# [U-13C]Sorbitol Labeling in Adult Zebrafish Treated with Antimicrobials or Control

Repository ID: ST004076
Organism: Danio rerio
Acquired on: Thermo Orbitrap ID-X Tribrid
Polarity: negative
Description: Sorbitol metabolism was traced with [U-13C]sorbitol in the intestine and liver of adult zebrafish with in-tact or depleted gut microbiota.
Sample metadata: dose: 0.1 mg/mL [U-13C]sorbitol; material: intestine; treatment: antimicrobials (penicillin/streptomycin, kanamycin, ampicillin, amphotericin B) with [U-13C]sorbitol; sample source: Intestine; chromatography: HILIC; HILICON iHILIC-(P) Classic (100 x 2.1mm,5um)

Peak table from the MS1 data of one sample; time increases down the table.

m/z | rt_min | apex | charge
374.291 | 2.76 | 9.9e3 | 1
215.139 | 2.76 | 4.7e3 | -
285.207 | 2.76 | 4.1e3 | -
256.238 | 2.77 | 4.1e3 | -
71.014 | 2.78 | 2.6e4 | -
247.011 | 2.79 | 5.8e3 | -
246.008 | 2.80 | 1.6e5 | 1
94.981 | 2.80 | 3.9e4 | -
119.037 | 2.80 | 1.6e4 | -
141.020 | 2.80 | 8.3e3 | -
151.040 | 2.80 | 6.6e3 | -
265.119 | 2.80 | 4.4e3 | -
190.054 | 2.81 | 3.4e4 | 1
186.113 | 2.81 | 2.9e4 | 1
125.900 | 2.81 | 5.8e3 | -
376.307 | 2.82 | 1.6e5 | 1
151.043 | 2.82 | 4.1e3 | -
261.134 | 2.84 | 9.1e3 | 1
316.187 | 2.85 | 1.2e4 | -
131.035 | 2.85 | 9.3e3 | -
99.009 | 2.86 | 3.4e4 | -
133.050 | 2.86 | 4.8e3 | -
272.059 | 2.87 | 6.3e3 | -
261.135 | 2.87 | 5.6e3 | 1
101.024 | 2.88 | 1.6e4 | -
362.164 | 2.88 | 8.4e3 | -
176.997 | 2.88 | 6.8e3 | -
471.260 | 2.88 | 6.8e3 | -
147.030 | 2.88 | 4.2e3 | -
145.087 | 2.89 | 9.5e3 | -
500.333 | 2.89 | 5.1e3 | -
99.045 | 2.89 | 4.6e3 | -
126.953 | 2.90 | 4.1e4 | -
341.084 | 2.90 | 9.2e3 | -
187.097 | 2.90 | 9.1e3 | -
281.106 | 2.90 | 6.4e3 | -
176.039 | 2.91 | 5.5e4 | -
73.030 | 2.92 | 4.4e4 | -
445.190 | 2.93 | 1.2e4 | 1
146.908 | 2.93 | 7.2e3 | -
187.024 | 2.93 | 6.6e3 | -
158.082 | 2.93 | 5.7e3 | -
119.032 | 2.93 | 5.1e3 | -
259.088 | 2.93 | 4.9e3 | -
350.164 | 2.93 | 4.7e3 | -
227.128 | 2.93 | 4.4e3 | -
99.009 | 2.94 | 2.9e4 | -
267.108 | 2.94 | 2.8e4 | 1
334.177 | 2.94 | 7.2e3 | -
89.024 | 2.96 | 6.4e4 | 1
419.140 | 2.96 | 8.3e3 | -
260.096 | 2.97 | 9.8e3 | 1
147.030 | 2.99 | 4.8e3 | -
255.233 | 3.00 | 6.9e4 | -
280.086 | 3.00 | 5.5e4 | 1
300.193 | 3.01 | 2.5e4 | -
156.991 | 3.01 | 2.4e4 | -
286.041 | 3.02 | 4.5e3 | -
83.025 | 3.03 | 7.0e4 | -
217.003 | 3.03 | 1.3e4 | -
302.151 | 3.04 | 5.2e3 | -
127.004 | 3.05 | 3.8e4 | -
338.081 | 3.05 | 1.2e4 | 1
293.150 | 3.06 | 1.3e4 | 1
133.992 | 3.07 | 1.7e4 | -
281.060 | 3.07 | 1.7e4 | 1
357.080 | 3.08 | 1.1e5 | 1
343.198 | 3.08 | 6.6e3 | -
318.149 | 3.08 | 5.2e3 | -
389.186 | 3.08 | 4.1e3 | -
125.024 | 3.09 | 7.5e3 | -
237.091 | 3.10 | 8.8e3 | -
401.240 | 3.10 | 7.1e3 | 1
131.071 | 3.10 | 4.2e3 | -
188.035 | 3.11 | 7.8e3 | -
272.060 | 3.11 | 5.0e3 | -
357.214 | 3.12 | 9.3e3 | -
261.124 | 3.12 | 6.1e3 | 1
302.172 | 3.12 | 5.7e3 | -
297.077 | 3.13 | 1.3e5 | 1
105.038 | 3.13 | 1.4e4 | -
201.124 | 3.14 | 1.5e4 | 1
111.020 | 3.14 | 4.6e3 | -
348.130 | 3.15 | 1.3e4 | 1
177.023 | 3.16 | 1.4e5 | 1
236.076 | 3.16 | 1.6e4 | -
111.009 | 3.16 | 1.2e4 | -
147.066 | 3.17 | 3.8e4 | 1
351.104 | 3.17 | 1.1e4 | -
173.045 | 3.17 | 4.8e3 | -
268.101 | 3.17 | 4.4e3 | -
234.074 | 3.17 | 4.1e3 | -
99.009 | 3.18 | 2.9e4 | -
143.035 | 3.18 | 9.1e3 | -
447.260 | 3.20 | 1.2e4 | -
140.010 | 3.21 | 1.1e4 | -
146.028 | 3.21 | 8.0e3 | -
118.993 | 3.21 | 5.2e3 | -
137.035 | 3.23 | 7.9e3 | -
375.130 | 3.23 | 5.9e3 | -
